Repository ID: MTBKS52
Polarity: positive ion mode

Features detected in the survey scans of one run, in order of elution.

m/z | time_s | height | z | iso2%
223.997 | 963 | 2.6e1 | - | -
788.753 | 963 | 1.7e1 | - | -
494.474 | 963 | 5.2e1 | - | -
478.456 | 963 | 2.2e1 | - | -
525.525 | 964 | 5.2e1 | - | -
514.532 | 964 | 4.3e1 | - | -
567.566 | 964 | 8.5e1 | - | -
546.505 | 964 | 6.9e1 | - | -
716.708 | 964 | 6.4e1 | - | -
595.608 | 965 | 9.6e1 | - | -
690.670 | 965 | 6.4e1 | - | -
621.615 | 965 | 9.8e1 | - | -
526.548 | 965 | 8.4e1 | - | -
144.989 | 965 | 8.2e1 | - | -
496.494 | 965 | 7.1e1 | - | -
617.593 | 965 | 6.8e1 | - | -
673.661 | 965 | 5.9e1 | - | -
665.674 | 965 | 5.7e1 | - | -
679.673 | 965 | 5.5e1 | - | -
541.548 | 965 | 5.1e1 | - | -
499.494 | 965 | 3.6e1 | - | -
500.534 | 965 | 2.8e1 | - | -
713.677 | 965 | 2.6e1 | - | -
796.781 | 965 | 2.5e1 | - | -
605.579 | 966 | 9.3e1 | - | -
586.541 | 966 | 7.6e1 | - | -
589.555 | 966 | 7.2e1 | - | -
631.592 | 966 | 6.5e1 | - | -
142.991 | 966 | 2.1e1 | - | -
674.668 | 966 | 9.0e1 | - | -
659.625 | 966 | 5.2e1 | - | -
611.641 | 966 | 5.2e1 | - | -
733.726 | 966 | 3.0e1 | - | -
745.752 | 966 | 2.9e1 | - | -
186.990 | 966 | 2.9e1 | - | -
557.504 | 966 | 2.8e1 | - | -
776.720 | 966 | 1.6e1 | - | -
672.651 | 967 | 8.5e1 | - | -
512.531 | 967 | 8.1e1 | - | -
603.576 | 967 | 7.7e1 | - | -
146.985 | 967 | 4.8e1 | - | -
699.643 | 967 | 3.9e1 | - | -
313.250 | 967 | 2.0e1 | - | -
600.563 | 967 | 7.0e1 | - | -
656.623 | 967 | 6.4e1 | - | -
265.968 | 967 | 4.2e1 | - | -
139.992 | 968 | 7.3e1 | - | -
684.652 | 968 | 6.3e1 | - | -
707.707 | 968 | 4.2e1 | - | -
614.569 | 968 | 8.3e1 | - | -
692.716 | 968 | 7.9e1 | - | -
535.513 | 968 | 4.8e1 | - | -
670.632 | 969 | 6.5e1 | - | -
521.494 | 969 | 4.2e1 | - | -
548.518 | 969 | 9.7e1 | - | -
184.992 | 969 | 7.0e1 | - | -
158.971 | 969 | 6.3e1 | - | -
716.696 | 969 | 6.2e1 | - | -
516.448 | 969 | 2.3e1 | - | -
170.098 | 969 | 2.2e1 | - | -
595.608 | 970 | 8.5e1 | - | -
519.457 | 970 | 3.5e1 | - | -
612.527 | 970 | 3.4e1 | - | -
102.088 | 970 | 1.9e1 | - | -
512.525 | 970 | 7.4e1 | 1 | -
494.485 | 970 | 5.0e1 | - | -
527.538 | 970 | 4.5e1 | - | -
111.521 | 970 | 3.7e1 | - | -
497.484 | 970 | 3.5e1 | - | -
750.743 | 970 | 2.3e1 | - | -
591.569 | 971 | 8.7e1 | - | -
532.485 | 971 | 6.7e1 | - | -
523.510 | 971 | 4.9e1 | - | -
710.693 | 971 | 3.7e1 | - | -
627.570 | 971 | 3.4e1 | - | -
383.304 | 971 | 2.4e1 | - | -
149.938 | 971 | 2.0e1 | - | -
510.500 | 971 | 7.9e1 | - | -
655.611 | 971 | 6.2e1 | - | -
430.921 | 971 | 5.8e1 | - | -
625.653 | 971 | 5.5e1 | - | -
103.956 | 971 | 2.9e1 | - | -
583.600 | 972 | 7.0e1 | - | -
684.651 | 972 | 5.4e1 | - | -
146.988 | 972 | 4.2e1 | - | -
129.993 | 972 | 2.9e1 | - | -
421.328 | 972 | 2.0e1 | - | -
702.690 | 972 | 7.0e1 | - | -
526.532 | 973 | 9.5e1 | - | -
690.698 | 973 | 8.9e1 | - | -
680.702 | 973 | 8.6e1 | - | -
623.623 | 973 | 8.4e1 | - | -
617.585 | 973 | 8.2e1 | - | -
600.554 | 973 | 7.8e1 | - | -
647.637 | 973 | 7.6e1 | - | -
569.579 | 973 | 7.2e1 | - | -
586.541 | 973 | 6.3e1 | - | -
542.579 | 973 | 4.5e1 | - | -
579.581 | 973 | 9.2e1 | - | -
508.501 | 973 | 6.9e1 | - | -
